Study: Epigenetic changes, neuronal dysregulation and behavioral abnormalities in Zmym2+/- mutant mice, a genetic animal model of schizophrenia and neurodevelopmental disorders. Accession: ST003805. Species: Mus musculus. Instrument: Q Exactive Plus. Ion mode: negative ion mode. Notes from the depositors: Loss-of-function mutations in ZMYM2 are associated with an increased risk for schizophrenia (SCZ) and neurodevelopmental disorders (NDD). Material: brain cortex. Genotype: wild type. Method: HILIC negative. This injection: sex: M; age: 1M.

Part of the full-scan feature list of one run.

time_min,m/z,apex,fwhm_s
7.16,122.976,5.7e5,2
7.17,211.002,2.2e5,6
7.18,138.980,2.6e5,14
7.18,123.992,2.0e5,1
7.19,122.976,5.0e5,1
7.20,112.052,4.6e5,3
7.21,89.024,1.3e6,3
7.21,98.956,1.3e5,4
7.22,123.992,2.1e5,2
7.22,88.988,1.3e6,5
7.22,142.999,3.4e5,14
7.22,87.009,1.6e5,6
7.23,173.009,1.0e6,46
7.23,188.963,5.9e5,6
7.23,122.976,5.8e5,1
7.23,73.030,3.8e5,3
7.23,208.963,3.0e5,6
7.24,199.002,4.7e5,7
7.24,176.936,2.0e5,7
7.24,89.024,1.1e6,2
7.25,96.970,1.5e6,1
7.25,122.976,5.2e5,1
7.25,260.026,3.2e5,12
7.25,236.958,1.4e5,11
7.26,89.025,1.3e6,3
7.26,124.999,2.0e5,4
7.26,130.088,2.0e5,13
7.26,76.970,1.2e6,2
7.26,73.030,3.9e5,1
7.27,96.976,1.9e5,4
7.28,112.052,4.9e5,5
7.29,71.014,3.5e5,44
7.29,141.017,8.3e5,1
7.29,122.976,5.6e5,4
7.30,124.999,2.2e5,2
7.31,76.970,1.4e6,3
7.31,89.025,1.2e6,2
7.31,142.999,2.5e5,1
7.32,121.030,1.8e5,9
7.32,173.958,8.4e5,43
